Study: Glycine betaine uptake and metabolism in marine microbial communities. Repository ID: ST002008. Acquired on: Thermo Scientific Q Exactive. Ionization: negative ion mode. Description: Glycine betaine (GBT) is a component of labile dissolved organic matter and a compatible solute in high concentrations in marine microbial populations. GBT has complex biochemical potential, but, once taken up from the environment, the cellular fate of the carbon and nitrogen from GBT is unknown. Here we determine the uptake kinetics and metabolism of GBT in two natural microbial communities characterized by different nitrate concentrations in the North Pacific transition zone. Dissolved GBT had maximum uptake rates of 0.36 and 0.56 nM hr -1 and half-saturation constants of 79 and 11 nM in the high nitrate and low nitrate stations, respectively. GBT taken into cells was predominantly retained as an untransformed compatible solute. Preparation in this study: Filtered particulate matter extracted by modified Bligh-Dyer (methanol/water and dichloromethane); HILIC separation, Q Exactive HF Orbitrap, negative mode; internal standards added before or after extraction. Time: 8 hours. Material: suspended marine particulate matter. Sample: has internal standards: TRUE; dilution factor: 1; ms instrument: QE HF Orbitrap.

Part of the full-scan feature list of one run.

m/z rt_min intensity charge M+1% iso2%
61.0057 11.45 1.5e5 - - -
147.0290 11.45 1.2e5 - - -
100.0393 11.46 1.0e5 - - -
114.9346 11.48 1.5e5 - - -
93.0082 11.51 2.3e5 - - -
214.0807 11.51 2.0e5 - - -
80.0105 11.51 1.9e5 - - -
162.9593 11.51 1.7e5 - - -
172.9573 11.51 1.2e5 - - -
210.0590 11.52 1.7e5 - - -
121.0396 11.52 1.5e5 - - -
96.9763 11.52 9.7e4 - - -
145.0609 11.56 3.6e5 - - -
238.9485 11.56 1.9e5 - - -
114.9351 11.56 1.7e5 - - -
90.0086 11.57 2.8e5 - - -
280.1040 11.60 1.6e5 - - -
61.0168 11.62 5.2e5 - - -
61.9981 11.62 2.3e5 - - -
61.0368 11.62 2.0e5 - - -
197.0216 11.62 1.8e5 - - -
190.9744 11.62 1.3e5 - - -
60.8695 11.63 5.5e5 - - -
145.0610 11.63 5.4e5 - - -
287.1252 11.63 1.9e5 - - -
60.9739 11.63 1.4e5 - - -
125.8990 11.63 1.3e5 - - -
141.0006 11.63 1.0e5 - - -
87.0189 11.63 8.9e4 - - -
171.0057 11.65 6.4e5 - - -
61.0270 11.65 3.6e5 - - -
78.9176 11.65 1.7e5 - - -
256.0956 11.66 2.9e5 - - -
162.0665 11.68 2.9e5 - - -
133.0591 11.68 1.2e5 - - -
331.1151 11.69 5.3e5 - - -
246.9299 11.71 2.4e5 - - -
138.0663 11.71 2.2e5 - - -
149.0460 11.71 1.8e5 - - -
97.0396 11.71 1.4e5 - - -
95.0239 11.74 2.2e5 - - -
198.9555 11.75 1.3e5 - - -
137.0346 11.75 1.2e5 - - -
147.0290 11.75 1.1e5 - - -
222.9146 11.75 1.0e5 - - -
293.1762 11.75 1.0e5 - - -
101.0596 11.77 2.8e5 - - -
146.0715 11.77 1.6e5 - - -
190.9745 11.77 1.4e5 - - -
162.9592 11.77 1.1e5 - - -
60.9566 11.79 3.4e5 - - -
61.0050 11.79 3.0e5 - - -
156.9423 11.80 2.7e5 - - -
227.9373 11.80 2.2e5 - - -
92.0494 11.80 1.7e5 - - -
76.9901 11.82 3.1e5 - - -
105.9348 11.87 9.1e4 - - -
211.0373 11.88 4.8e5 - - -
75.9934 11.88 2.8e5 - - -
346.0557 11.88 2.3e5 - - -
114.9351 11.90 2.1e5 - - -
375.1187 11.90 1.5e5 - - -
352.1462 11.91 5.6e5 - - -
61.9983 11.91 2.1e5 - - -
339.9044 11.91 1.8e5 - - -
341.1089 11.93 4.2e5 - - -
375.1313 11.93 2.3e5 - - -
389.1261 11.93 1.9e5 - - -
88.0028 11.93 1.7e5 - - -
416.1452 11.94 4.9e5 - - -
110.0348 11.94 1.8e5 - - -
108.0191 11.94 1.7e5 - - -
131.0353 11.96 3.8e5 - - -
147.0667 11.96 2.6e5 - - -
198.0781 11.96 2.4e5 - - -
227.9342 11.96 2.2e5 - - -
160.0508 11.96 1.7e5 - - -
173.0824 11.96 1.6e5 - - -
97.0396 11.98 1.3e5 - - -
471.0848 11.99 1.0e5 - - -
89.0232 12.02 9.2e4 - - -
186.0252 12.04 3.7e5 - - -
339.0367 12.04 1.8e5 - - -
339.0247 12.04 1.7e5 - - -
256.2363 12.04 1.4e5 - - -
85.0284 12.04 1.2e5 - - -
208.0201 12.07 1.9e5 - - -
128.0343 12.08 5.3e5 - - -
227.9374 12.08 2.0e5 - - -
249.9703 12.08 1.4e5 - - -
102.0549 12.10 4.6e5 - - -
194.9963 12.10 2.3e5 - - -
138.0187 12.10 1.6e5 - - -
168.0271 12.12 3.3e5 - - -
161.0449 12.12 2.7e5 - - -
61.0271 12.13 3.9e5 - - -
226.0181 12.13 2.7e5 - - -
129.0911 12.18 1.7e5 - - -
144.0558 12.18 1.4e5 - - -
163.0617 12.19 7.0e5 - - -
171.0668 12.19 6.8e5 - - -
82.0286 12.19 6.7e5 - - -
60.8696 12.19 6.7e5 - - -
122.0349 12.19 6.4e5 - - -
81.0446 12.19 6.0e5 - - -
105.0447 12.19 6.0e5 - - -
131.0353 12.19 5.8e5 - - -
157.0511 12.19 5.6e5 - - -
134.0349 12.19 5.4e5 - - -
123.0553 12.19 5.1e5 - - -
214.0482 12.19 5.1e5 - - -
120.0556 12.19 4.9e5 - - -
130.0401 12.19 4.8e5 - - -
107.0433 12.19 4.5e5 - - -
159.0668 12.19 4.5e5 - - -
121.0508 12.19 4.5e5 - - -
95.0239 12.19 4.4e5 - - -
108.0192 12.19 4.4e5 - - -
175.0618 12.19 4.3e5 - - -
124.0506 12.19 4.3e5 - - -
118.0400 12.19 3.9e5 - - -
110.0348 12.19 3.6e5 - - -
189.0775 12.19 3.5e5 - - -
74.0235 12.19 3.1e5 - - -
162.0665 12.19 3.1e5 - - -
149.0459 12.19 3.1e5 - - -
97.0396 12.19 2.7e5 - - -
90.0086 12.19 2.7e5 - - -
146.0714 12.19 2.6e5 - - -
93.0082 12.19 2.4e5 - - -
177.0775 12.19 2.4e5 - - -
172.0621 12.19 2.4e5 - - -
202.0731 12.19 2.3e5 - - -
96.0080 12.19 1.8e5 - - -
125.0346 12.19 1.8e5 - - -
190.0729 12.19 1.7e5 - - -
137.0347 12.19 1.6e5 - - -
111.0189 12.19 1.6e5 - - -
101.0233 12.19 1.5e5 - - -
89.0231 12.19 1.4e5 - - -
173.0463 12.19 1.3e5 - - -
60.9567 12.21 3.5e5 - - -
92.0494 12.21 1.6e5 - - -
187.0619 12.22 1.4e5 - - -
132.0292 12.24 4.2e5 - - -
61.0368 12.24 1.6e5 - - -
186.0780 12.26 3.6e5 - - -
61.9986 12.29 1.6e5 - - -
88.0392 12.29 1.4e5 - - -
162.9593 12.29 1.1e5 - - -
85.0283 12.30 1.4e5 - - -
280.9057 12.32 1.9e5 - - -
215.0739 12.33 2.0e5 - - -
80.9156 12.33 1.4e5 - - -
117.9276 12.35 1.6e5 - - -
193.0717 12.35 1.6e5 - - -
256.9466 12.35 1.2e5 - - -
160.0610 12.35 1.1e5 - - -
174.9737 12.37 1.0e5 - - -
122.0349 12.38 5.2e5 - - -
61.0367 12.38 2.0e5 - - -
216.0887 12.38 2.0e5 - - -
173.0826 12.38 1.7e5 - - -
184.0622 12.38 1.1e5 - - -
171.0154 12.40 5.5e5 - - -
149.0460 12.40 1.1e5 - - -
147.0290 12.41 4.5e5 - - -
73.0283 12.41 3.7e5 - - -
134.9810 12.41 1.7e5 - - -
77.0534 12.43 2.8e5 - - -
76.9688 12.43 1.4e5 - - -
272.9243 12.43 1.2e5 - - -
129.0911 12.46 1.8e5 - - -
145.0133 12.48 2.5e5 - - -
60.9781 12.48 2.4e5 - - -
227.9351 12.48 2.1e5 - - -
249.9703 12.48 1.5e5 - - -
157.0116 12.48 1.1e5 - - -
61.0025 12.49 6.8e5 - - -
100.9844 12.49 3.6e5 - - -
63.9994 12.49 1.8e5 - - -
256.9468 12.49 1.3e5 - - -
61.0050 12.51 2.7e5 - - -
61.0051 12.51 2.1e5 - - -
190.9744 12.51 1.6e5 - - -
89.0232 12.51 1.1e5 - - -
61.0358 12.53 3.2e5 - - -
128.0342 12.56 1.0e5 - - -
121.0509 12.57 6.2e5 - - -
162.0665 12.57 3.9e5 - - -
216.0888 12.57 3.0e5 - - -
222.9146 12.57 1.5e5 - - -
82.0398 12.59 6.8e5 - - -
131.0353 12.59 6.8e5 - - -
120.0556 12.59 6.8e5 - - -
130.0400 12.59 6.5e5 - - -
148.0506 12.59 6.4e5 - - -
134.0350 12.59 6.3e5 - - -
136.0506 12.59 6.2e5 - - -
163.0617 12.59 5.9e5 - - -
66.0085 12.59 5.8e5 - - -
105.0446 12.59 5.5e5 - - -
122.0348 12.59 5.4e5 - - -
171.0668 12.59 5.2e5 - - -
118.0400 12.59 5.1e5 - - -
186.0779 12.59 4.8e5 - - -
123.0554 12.59 4.8e5 - - -
95.0239 12.59 4.4e5 - - -
150.0664 12.59 4.4e5 - - -
159.0668 12.59 4.4e5 - - -
65.9972 12.59 4.2e5 - - -
124.0506 12.59 3.9e5 - - -
175.0618 12.59 3.8e5 - - -
147.0666 12.59 3.6e5 - - -
177.0774 12.59 3.3e5 - - -
138.0662 12.59 3.2e5 - - -
173.0824 12.59 2.6e5 - - -
121.0396 12.59 2.3e5 - - -
161.0458 12.59 2.3e5 - - -
125.0346 12.59 2.2e5 - - -
160.0507 12.59 2.2e5 - - -
146.0715 12.59 2.2e5 - - -
137.0346 12.59 2.0e5 - - -
134.0714 12.59 1.3e5 - - -
150.0300 12.59 1.3e5 - - -
200.0937 12.59 1.1e5 - - -
157.0512 12.61 4.9e5 - - -
187.0619 12.61 3.1e5 - - -
172.0623 12.61 1.8e5 - - -
133.0397 12.61 1.5e5 - - -
203.0934 12.61 1.4e5 - - -
102.0549 12.61 1.1e5 - - -
60.8695 12.62 6.3e5 - - -
133.0509 12.62 5.1e5 - - -
107.0240 12.62 4.0e5 - - -
198.0781 12.62 3.3e5 - - -
202.0730 12.62 2.8e5 - - -
171.0056 12.62 2.8e5 - - -
149.0459 12.62 2.8e5 - - -
189.0776 12.62 2.6e5 - - -
144.0558 12.62 2.4e5 - - -
161.0824 12.62 1.3e5 - - -
191.0933 12.62 1.2e5 - - -
61.0270 12.64 3.4e5 - - -
210.0590 12.64 1.8e5 - - -
181.0136 12.66 1.5e5 - - -
339.9044 12.69 1.9e5 - - -
114.9350 12.70 2.0e5 - - -
61.0101 12.70 1.7e5 - - -
415.1112 12.70 1.6e5 - - -
116.9333 12.70 1.2e5 - - -
111.0189 12.72 2.0e5 - - -
112.9981 12.74 1.9e5 - - -
85.0283 12.74 9.1e4 - - -
352.1463 12.75 4.6e5 - - -
416.1451 12.75 2.2e5 - - -
375.1313 12.77 3.3e5 - - -
375.1187 12.78 2.1e5 - - -
108.0191 12.78 2.1e5 - - -
213.0730 12.80 1.7e5 - - -
280.9054 12.80 1.2e5 - - -
121.0284 12.81 6.2e5 - - -
61.0167 12.81 5.2e5 - - -
117.9276 12.81 1.2e5 - - -
114.9350 12.83 2.6e5 - - -
198.9554 12.83 1.2e5 - - -
61.0039 12.85 3.4e5 - - -
72.0079 12.85 1.7e5 - - -
103.0025 12.86 5.5e5 - - -
138.0187 12.86 1.6e5 - - -
256.9467 12.86 1.2e5 - - -
61.0269 12.89 2.9e5 - - -
121.0509 12.91 5.4e5 - - -
189.0775 12.91 2.7e5 - - -
144.0557 12.91 2.2e5 - - -
173.0824 12.91 2.2e5 - - -
87.0188 12.91 1.5e5 - - -
188.9538 12.91 1.5e5 - - -
121.0396 12.91 1.5e5 - - -
185.0826 12.91 9.6e4 - - -
61.0037 12.93 2.7e5 - - -
122.9664 12.93 1.4e5 - - -
88.0028 12.94 1.4e5 - - -
206.9520 12.96 1.9e5 - - -
115.0025 12.96 1.7e5 - - -
60.9565 12.97 3.8e5 - - -
256.9110 12.97 1.6e5 - - -
107.0371 12.99 1.4e5 - - -
214.9334 13.00 1.6e5 - - -
61.0105 13.02 1.5e5 - - -
86.0236 13.04 3.5e5 - - -
61.0270 13.04 3.4e5 - - -
156.9422 13.04 2.4e5 - - -
194.9050 13.04 1.0e5 - - -
111.0552 13.05 3.6e5 - - -
162.0665 13.05 2.2e5 - - -
100.0393 13.05 1.7e5 - - -
125.0346 13.05 1.6e5 - - -
173.0461 13.05 1.3e5 - - -
102.0549 13.05 1.3e5 - - -
92.0242 13.07 5.8e5 - - -
82.0286 13.07 5.1e5 - - -
65.0133 13.07 4.6e5 - - -
163.0617 13.07 4.1e5 - - -
110.0348 13.07 2.7e5 - - -
149.0459 13.07 2.5e5 - - -
108.0192 13.07 2.2e5 - - -
138.0662 13.07 2.1e5 - - -
177.0776 13.07 2.0e5 - - -
97.0396 13.07 1.8e5 - - -
152.0457 13.07 1.5e5 - - -
184.0623 13.07 1.3e5 - - -
133.9841 13.07 1.2e5 - - -
66.0085 13.08 2.6e5 - - -
92.0494 13.08 2.2e5 - - -
415.1460 13.08 1.9e5 - - -
111.0189 13.08 1.1e5 - - -
61.9986 13.12 1.9e5 - - -
129.0911 13.12 1.7e5 - - -
206.9520 13.12 1.5e5 - - -
90.0086 13.15 1.7e5 - - -
277.9181 13.15 1.2e5 - - -
236.9149 13.15 1.1e5 - - -
87.0439 13.16 3.5e5 - - -
63.9995 13.18 2.0e5 - - -
117.0182 13.18 1.4e5 - - -
304.9206 13.18 1.3e5 - - -
60.9566 13.19 3.8e5 - - -
60.9783 13.19 2.7e5 - - -
162.9592 13.19 2.0e5 - - -
256.9466 13.19 1.9e5 - - -
114.9351 13.19 1.8e5 - - -
171.1383 13.19 1.5e5 - - -
172.9761 13.21 3.5e5 - - -
72.0079 13.21 1.7e5 - - -
117.9276 13.21 1.3e5 - - -
142.9621 13.21 1.3e5 - - -
116.0244 13.21 1.2e5 - - -
61.0269 13.23 3.4e5 - - -
272.9242 13.23 1.7e5 - - -
222.9146 13.23 1.6e5 - - -
225.0890 13.23 1.0e5 - - -
238.9485 13.24 3.1e5 - - -
60.9793 13.24 2.8e5 - - -
213.0729 13.24 2.1e5 - - -
149.0459 13.28 1.4e5 - - -
133.9840 13.28 1.1e5 - - -
177.0774 13.29 1.6e5 - - -
121.0508 13.31 5.2e5 - - -
118.0400 13.31 4.4e5 - - -
216.0888 13.31 1.4e5 - - -
160.0508 13.31 1.2e5 - - -
157.0115 13.32 1.4e5 - - -
129.0547 13.32 1.1e5 - - -
174.9739 13.32 1.1e5 - - -
265.9106 13.35 1.3e5 - - -
140.9646 13.37 4.2e5 - - -
249.9703 13.37 1.4e5 - - -
239.9233 13.37 1.3e5 - - -
114.9350 13.38 1.8e5 - - -
94.9919 13.38 1.1e5 - - -
280.9057 13.40 2.0e5 - - -
122.9664 13.40 1.5e5 - - -
180.9574 13.42 5.1e5 - - -
246.9299 13.42 3.3e5 - - -
190.9743 13.42 1.8e5 - - -
198.9556 13.42 1.8e5 - - -
214.0804 13.42 1.6e5 - - -
134.9809 13.42 1.6e5 - - -
175.0618 13.43 3.9e5 - - -
198.0780 13.43 2.4e5 - - -
228.0891 13.43 1.3e5 - - -
171.9905 13.45 4.0e5 - - -
88.0028 13.45 1.6e5 - - -
188.9538 13.45 1.6e5 - - -
96.0079 13.45 1.4e5 - - -
107.0432 13.46 4.2e5 - - -
138.0662 13.46 3.6e5 - - -
148.9610 13.46 2.8e5 - - -
144.0557 13.46 2.4e5 - - -
61.0270 13.46 2.3e5 - - -
137.0346 13.46 1.6e5 - - -
61.0092 13.46 1.4e5 - - -
301.1632 13.46 1.2e5 - - -
89.0232 13.48 1.5e5 - - -
248.9223 13.50 1.9e5 - - -
239.9496 13.50 1.1e5 - - -
186.0779 13.51 4.0e5 - - -
146.0714 13.51 2.3e5 - - -
160.0508 13.51 2.2e5 - - -
116.0243 13.51 2.0e5 - - -
173.0461 13.51 1.6e5 - - -
259.1412 13.51 1.4e5 - - -
161.0824 13.51 1.0e5 - - -
61.0269 13.53 3.1e5 - - -
60.9674 13.53 2.2e5 - - -
304.9206 13.54 2.0e5 - - -
150.0664 13.56 6.5e5 - - -
163.0617 13.56 6.3e5 - - -
105.0446 13.56 6.0e5 - - -
